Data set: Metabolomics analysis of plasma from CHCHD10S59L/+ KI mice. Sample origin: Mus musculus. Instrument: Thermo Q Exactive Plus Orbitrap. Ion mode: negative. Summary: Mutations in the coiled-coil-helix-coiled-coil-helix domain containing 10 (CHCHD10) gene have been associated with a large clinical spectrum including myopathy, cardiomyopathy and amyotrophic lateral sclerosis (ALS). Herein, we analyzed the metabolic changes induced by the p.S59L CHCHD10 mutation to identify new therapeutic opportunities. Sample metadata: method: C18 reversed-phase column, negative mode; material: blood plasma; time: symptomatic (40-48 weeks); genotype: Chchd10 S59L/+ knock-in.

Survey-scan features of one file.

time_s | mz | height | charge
742 | 525.321 | 1.7e5 | -
742 | 451.230 | 1.7e5 | -
742 | 117.918 | 1.0e6 | -
742 | 393.250 | 6.8e5 | 1
742 | 313.239 | 5.1e5 | 1
742 | 457.333 | 3.9e5 | 1
743 | 255.197 | 3.1e5 | 1
743 | 115.933 | 1.8e5 | -
743 | 342.265 | 9.7e5 | 1
743 | 269.155 | 3.3e5 | 1
744 | 313.182 | 4.3e5 | 1
744 | 443.164 | 1.7e5 | -
744 | 307.190 | 9.7e5 | 1
744 | 132.922 | 9.0e5 | -
744 | 340.250 | 3.3e5 | -
744 | 337.239 | 2.7e5 | -
744 | 381.169 | 2.0e5 | 1
744 | 445.258 | 1.8e5 | 1
744 | 377.270 | 8.5e5 | 1
744 | 375.177 | 3.3e5 | -
744 | 337.200 | 2.6e5 | -
744 | 344.281 | 4.0e5 | -
745 | 378.227 | 2.3e5 | -
745 | 75.007 | 2.8e5 | -
745 | 299.920 | 1.6e5 | -
745 | 257.212 | 3.0e5 | -
745 | 417.229 | 1.7e5 | -
746 | 543.261 | 1.5e5 | 1
746 | 385.200 | 3.5e5 | 1
746 | 555.216 | 3.2e5 | 1
746 | 291.161 | 4.9e5 | 1
746 | 118.926 | 3.0e5 | -
746 | 513.137 | 2.0e5 | -
747 | 445.150 | 4.1e5 | 1
747 | 117.918 | 9.8e5 | -
748 | 267.197 | 3.3e5 | 1
748 | 323.223 | 2.3e5 | -
748 | 378.166 | 2.4e5 | 1
748 | 528.264 | 2.3e5 | -
749 | 483.306 | 2.1e5 | 1
749 | 339.216 | 4.4e5 | -
749 | 75.007 | 2.7e5 | -
750 | 393.227 | 7.3e5 | 1
750 | 312.255 | 3.4e5 | 1
750 | 114.989 | 1.7e5 | -
750 | 461.214 | 2.6e5 | -
750 | 407.204 | 1.9e5 | 1
750 | 115.932 | 1.7e5 | -
750 | 117.918 | 9.2e5 | -
750 | 719.251 | 5.2e5 | -
750 | 369.228 | 1.5e5 | -
751 | 241.145 | 1.6e5 | -
751 | 132.981 | 1.5e5 | -
752 | 644.243 | 8.8e5 | -
752 | 848.206 | 1.9e5 | -
752 | 786.236 | 5.2e5 | 1
752 | 780.219 | 3.4e5 | 1
752 | 713.234 | 2.2e5 | -
753 | 223.110 | 1.9e5 | -
753 | 243.160 | 1.7e5 | -
753 | 585.272 | 1.6e5 | -
753 | 199.170 | 1.6e5 | -
753 | 518.287 | 1.8e5 | -
753 | 572.244 | 2.5e5 | 1
753 | 281.213 | 2.3e5 | -
753 | 443.302 | 1.9e5 | -
753 | 339.255 | 1.6e5 | -
753 | 854.223 | 2.3e5 | -
753 | 654.204 | 1.8e5 | -
754 | 645.248 | 2.5e5 | -
754 | 393.138 | 2.0e5 | -
754 | 517.283 | 8.9e5 | -
754 | 584.277 | 5.8e5 | -
754 | 132.867 | 2.0e5 | -
754 | 712.231 | 6.5e5 | -
754 | 337.239 | 4.4e5 | 1
754 | 652.265 | 2.5e5 | -
754 | 499.192 | 1.8e5 | -
754 | 431.203 | 4.5e5 | 1
754 | 297.207 | 3.1e5 | -
755 | 385.260 | 8.3e5 | 1
755 | 114.989 | 1.9e5 | -
755 | 665.260 | 1.6e5 | -
755 | 425.187 | 1.5e5 | -
755 | 267.197 | 2.6e5 | -
756 | 117.918 | 1.1e6 | -
756 | 100.925 | 3.2e5 | -
756 | 355.250 | 2.2e5 | 1
756 | 407.242 | 2.2e5 | -
756 | 115.932 | 2.1e5 | -
756 | 619.290 | 3.3e5 | -
756 | 279.128 | 2.9e5 | -
757 | 115.907 | 2.3e5 | -
757 | 335.060 | 2.3e5 | -
757 | 784.220 | 2.3e5 | 1
757 | 717.236 | 1.6e5 | -
758 | 132.922 | 1.0e6 | -
758 | 361.200 | 9.9e5 | 1
758 | 429.188 | 3.7e5 | -
758 | 710.216 | 2.2e5 | 1
758 | 270.216 | 2.0e5 | -
758 | 373.224 | 1.6e5 | -
758 | 778.203 | 1.5e5 | -
758 | 515.269 | 2.4e5 | -
759 | 642.228 | 3.2e5 | 1
760 | 317.213 | 4.0e5 | 1
760 | 716.233 | 5.5e5 | -
760 | 545.277 | 3.6e5 | 1
760 | 566.278 | 3.3e5 | 1
760 | 304.084 | 3.3e5 | -
760 | 132.867 | 2.5e5 | -
761 | 311.185 | 3.5e5 | -
761 | 341.213 | 2.1e5 | 1
761 | 339.216 | 2.0e5 | -
761 | 333.205 | 1.9e5 | -
762 | 315.254 | 3.3e5 | 1
762 | 469.365 | 4.7e5 | 1
762 | 373.177 | 1.9e5 | 1
762 | 114.989 | 1.6e5 | -
763 | 118.926 | 3.6e5 | -
763 | 311.223 | 7.3e5 | 1
763 | 437.292 | 1.8e5 | 1
764 | 483.381 | 1.7e5 | -
764 | 146.960 | 5.7e5 | -
764 | 321.205 | 3.5e5 | 1
764 | 455.317 | 2.5e5 | 1
765 | 337.200 | 1.9e5 | -
765 | 229.181 | 1.8e5 | -
766 | 411.216 | 6.6e5 | 1
766 | 479.204 | 2.5e5 | 1
766 | 315.057 | 5.6e5 | 1
766 | 449.187 | 3.3e5 | -
766 | 377.187 | 1.6e5 | 1
766 | 591.179 | 3.1e5 | 1
766 | 517.174 | 2.9e5 | 1
766 | 301.218 | 1.7e5 | 1
767 | 523.191 | 6.2e5 | 1
767 | 585.162 | 2.0e5 | 1
767 | 255.197 | 3.7e5 | 1
768 | 339.216 | 1.8e5 | -
768 | 305.189 | 3.4e5 | 1
768 | 311.202 | 2.0e5 | 1
768 | 437.291 | 5.4e5 | 1
768 | 459.274 | 4.0e5 | 1
769 | 281.143 | 4.4e5 | -
769 | 527.261 | 1.7e5 | -
769 | 481.366 | 1.9e5 | 1
770 | 385.260 | 6.0e5 | 1
770 | 471.333 | 2.0e5 | -
770 | 146.960 | 5.6e5 | -
770 | 455.318 | 4.8e5 | -
771 | 512.299 | 3.7e5 | 1
771 | 483.381 | 1.9e5 | 1
771 | 372.902 | 3.1e5 | -
772 | 104.953 | 2.4e5 | -
772 | 380.109 | 4.5e5 | 1
773 | 365.231 | 6.6e5 | 1
773 | 561.272 | 3.6e5 | 1
773 | 397.112 | 3.2e5 | 1
773 | 283.228 | 3.1e5 | 1
773 | 433.219 | 2.8e5 | 1
773 | 115.932 | 1.8e5 | -
774 | 363.216 | 8.7e5 | 1
774 | 314.234 | 2.1e5 | -
774 | 299.096 | 4.2e5 | 1
774 | 431.203 | 3.4e5 | 1
774 | 285.244 | 5.3e5 | 1
775 | 265.131 | 4.5e5 | 1
775 | 320.232 | 2.2e5 | -
775 | 387.216 | 2.1e5 | 1
775 | 475.307 | 2.0e5 | 1
775 | 429.302 | 1.9e5 | 1
775 | 339.216 | 1.9e5 | -
776 | 271.228 | 8.4e5 | 1
776 | 332.116 | 5.3e5 | -
776 | 114.989 | 2.1e5 | -
776 | 400.103 | 1.9e5 | -
776 | 266.124 | 2.0e5 | -
776 | 269.213 | 8.4e5 | 1
776 | 337.200 | 1.9e5 | -
776 | 235.170 | 1.7e5 | -
776 | 556.327 | 1.7e5 | 1
776 | 345.244 | 3.6e5 | 1
776 | 279.164 | 2.4e5 | 1
777 | 530.280 | 8.1e5 | 1
777 | 321.244 | 7.7e5 | 1
777 | 586.316 | 6.8e5 | 1
777 | 118.926 | 3.6e5 | -
777 | 185.118 | 3.9e5 | -
778 | 374.907 | 1.5e5 | -
778 | 483.381 | 4.7e5 | -
778 | 399.276 | 4.2e5 | 1
778 | 500.270 | 4.0e5 | -
779 | 269.086 | 1.6e5 | -
779 | 421.189 | 8.8e5 | 1
779 | 396.892 | 3.6e5 | -
779 | 557.163 | 1.5e5 | -
779 | 562.316 | 3.3e5 | 1
779 | 385.260 | 3.2e5 | 1
780 | 146.960 | 6.0e5 | -
780 | 464.879 | 1.5e5 | -
780 | 489.176 | 3.1e5 | -
780 | 321.148 | 3.0e5 | -
780 | 379.922 | 1.6e5 | -
780 | 114.933 | 6.8e5 | -
781 | 283.228 | 2.0e5 | -
781 | 293.213 | 1.6e5 | -
782 | 355.207 | 1.6e5 | -
782 | 114.989 | 1.6e5 | -
783 | 343.228 | 3.2e5 | 1
783 | 317.213 | 3.1e5 | 1
783 | 508.877 | 2.8e5 | 1
783 | 355.197 | 3.0e5 | -
783 | 606.304 | 2.2e5 | -
784 | 113.988 | 5.5e5 | -
784 | 325.200 | 2.5e5 | -
784 | 284.224 | 3.5e5 | 1
784 | 306.920 | 2.6e5 | -
785 | 538.316 | 1.0e6 | 1
785 | 512.269 | 6.6e5 | -
785 | 304.914 | 5.6e5 | -
786 | 335.221 | 7.0e5 | 1
786 | 146.960 | 5.5e5 | -
786 | 403.208 | 2.8e5 | 1
786 | 353.928 | 1.5e5 | -
786 | 194.924 | 2.1e5 | -
786 | 365.231 | 2.1e5 | 1
786 | 421.281 | 2.1e5 | 1
786 | 513.272 | 2.0e5 | -
786 | 100.932 | 1.8e5 | -
786 | 336.856 | 1.7e5 | -
787 | 328.904 | 3.7e5 | -
787 | 298.247 | 2.8e5 | 1
787 | 398.887 | 1.5e5 | -
787 | 271.228 | 4.7e5 | -
787 | 342.873 | 1.9e5 | -
787 | 176.960 | 1.9e5 | -
787 | 115.906 | 1.8e5 | -
788 | 576.865 | 2.5e5 | -
788 | 317.952 | 2.1e5 | -
788 | 330.900 | 1.6e5 | -
788 | 246.887 | 1.8e5 | -
788 | 435.235 | 1.5e5 | -
789 | 589.335 | 4.0e5 | 1
789 | 561.271 | 1.6e5 | -
789 | 632.319 | 2.3e5 | 1
790 | 421.258 | 3.7e5 | 1
790 | 489.245 | 1.5e5 | -
790 | 146.960 | 5.7e5 | -
790 | 337.200 | 3.4e5 | 1
791 | 319.228 | 2.5e5 | 1
791 | 656.320 | 2.0e5 | 1
791 | 300.263 | 2.5e5 | -
791 | 367.247 | 2.5e5 | -
791 | 341.213 | 2.3e5 | 1
792 | 514.285 | 6.3e5 | 1
792 | 524.279 | 5.8e5 | 1
792 | 487.292 | 9.2e5 | 1
792 | 114.989 | 2.0e5 | -
793 | 526.316 | 3.5e5 | -
793 | 268.869 | 1.8e5 | -
793 | 401.208 | 1.8e5 | -
793 | 413.292 | 5.4e5 | 1
793 | 500.279 | 5.2e5 | 1
793 | 476.279 | 3.3e5 | 1
794 | 333.221 | 6.6e5 | 1
794 | 634.265 | 2.1e5 | 1
794 | 193.090 | 2.1e5 | -
794 | 407.281 | 7.5e5 | 1
794 | 457.333 | 5.9e5 | 1
794 | 566.278 | 5.4e5 | 1
794 | 443.350 | 3.6e5 | 1
794 | 238.932 | 2.4e5 | -
794 | 249.150 | 2.0e5 | -
794 | 525.320 | 1.8e5 | -
795 | 295.228 | 5.7e5 | 1
796 | 114.933 | 7.6e5 | -
796 | 321.244 | 2.7e5 | -
796 | 656.886 | 2.5e5 | -
796 | 347.260 | 2.3e5 | 1
796 | 401.255 | 1.7e5 | -
796 | 440.890 | 3.5e5 | -
796 | 650.869 | 3.3e5 | -
796 | 724.874 | 1.8e5 | -
796 | 718.857 | 2.1e5 | -
796 | 399.222 | 1.8e5 | -
797 | 465.214 | 3.8e5 | -
797 | 379.235 | 3.3e5 | -
797 | 257.176 | 1.5e5 | -
797 | 100.932 | 2.6e5 | -
798 | 511.292 | 6.4e5 | 1
798 | 100.925 | 4.4e5 | -
798 | 351.203 | 4.0e5 | 1
798 | 444.973 | 2.1e5 | -
798 | 313.112 | 2.0e5 | -
799 | 145.050 | 6.6e5 | 1
799 | 114.989 | 1.9e5 | -
799 | 167.032 | 2.7e5 | -
799 | 558.395 | 1.6e5 | -
799 | 748.307 | 4.1e5 | 1
799 | 680.319 | 9.3e5 | -
799 | 725.311 | 2.0e5 | 1
800 | 497.277 | 2.2e5 | -
800 | 578.303 | 1.5e5 | -
800 | 519.253 | 2.7e5 | -
800 | 209.085 | 2.4e5 | -
800 | 681.323 | 3.6e5 | 1
800 | 496.275 | 5.1e5 | -
800 | 792.295 | 2.5e5 | 1
800 | 133.923 | 1.9e5 | -
800 | 816.295 | 1.6e5 | -
801 | 724.307 | 5.9e5 | -
801 | 415.271 | 4.1e5 | 1
801 | 614.338 | 4.1e5 | -
801 | 806.218 | 2.2e5 | 1
801 | 309.244 | 1.7e5 | -
801 | 437.292 | 7.9e5 | 1
801 | 700.307 | 4.9e5 | -
801 | 566.337 | 4.6e5 | -
801 | 325.170 | 1.9e5 | -
802 | 145.924 | 2.0e5 | -
802 | 535.292 | 6.4e5 | 1
802 | 633.323 | 5.0e5 | 1
802 | 580.257 | 3.8e5 | 1
802 | 442.257 | 3.2e5 | -
802 | 768.295 | 2.6e5 | -
803 | 365.231 | 2.0e5 | -
803 | 701.310 | 1.8e5 | -
803 | 744.295 | 2.0e5 | -
803 | 387.157 | 4.5e5 | 1
803 | 494.259 | 1.7e5 | -
803 | 542.338 | 3.8e5 | 1
804 | 609.323 | 3.1e5 | -
804 | 369.244 | 1.8e5 | 1
804 | 509.241 | 1.7e5 | -
806 | 243.197 | 4.2e5 | 1
806 | 349.237 | 2.1e5 | 1
806 | 327.255 | 9.0e5 | 1
806 | 339.216 | 8.9e5 | 1
806 | 545.277 | 5.3e5 | 1
806 | 407.203 | 2.7e5 | 1
807 | 634.266 | 2.1e5 | -
807 | 567.281 | 1.9e5 | -
807 | 452.279 | 6.5e5 | 1
807 | 423.276 | 3.1e5 | 1
807 | 295.228 | 2.3e5 | 1
807 | 325.275 | 1.6e5 | -
807 | 421.297 | 7.1e5 | 1
807 | 367.190 | 1.6e5 | -
808 | 489.285 | 1.5e5 | -
808 | 486.283 | 1.5e5 | -
808 | 566.278 | 5.1e5 | -
808 | 495.381 | 1.5e5 | -
809 | 89.023 | 8.5e5 | 1
809 | 552.332 | 1.9e5 | -
809 | 279.128 | 1.9e5 | -
809 | 413.291 | 1.7e5 | 1
810 | 337.239 | 1.7e5 | 1
811 | 299.260 | 2.6e5 | 1
811 | 184.915 | 3.9e5 | -
811 | 588.899 | 4.3e5 | -
811 | 297.244 | 3.9e5 | 1
811 | 287.223 | 2.0e5 | -
811 | 488.324 | 1.8e5 | 1
812 | 485.280 | 6.3e5 | -
812 | 421.227 | 3.2e5 | -
812 | 114.989 | 2.1e5 | -
812 | 724.874 | 1.6e5 | -
812 | 582.882 | 5.9e5 | -
812 | 644.852 | 2.0e5 | -
812 | 564.262 | 2.4e5 | -
812 | 331.249 | 1.7e5 | -
813 | 114.933 | 7.9e5 | -
813 | 497.278 | 5.0e5 | -
813 | 451.307 | 3.0e5 | 1
813 | 283.228 | 2.7e5 | 1
814 | 529.305 | 2.0e5 | -
814 | 323.260 | 3.7e5 | 1
814 | 379.235 | 3.5e5 | -
814 | 514.285 | 1.6e5 | -
815 | 680.250 | 2.2e5 | -
815 | 415.226 | 3.1e5 | -
815 | 519.253 | 1.8e5 | 1
815 | 612.262 | 5.4e5 | 1
815 | 531.288 | 2.8e5 | -
815 | 608.357 | 5.4e5 | 1
815 | 173.925 | 4.6e5 | -
815 | 598.291 | 2.7e5 | 1
816 | 463.292 | 5.6e5 | -
816 | 610.325 | 5.3e5 | 1
816 | 812.282 | 4.6e5 | -
816 | 738.278 | 4.4e5 | -
816 | 806.265 | 3.2e5 | 1
816 | 532.300 | 2.6e5 | 1
816 | 678.313 | 2.5e5 | -
816 | 281.143 | 1.9e5 | -
816 | 626.278 | 5.7e5 | 1
816 | 567.350 | 3.1e5 | -
816 | 257.212 | 2.9e5 | -
816 | 132.867 | 1.8e5 | -
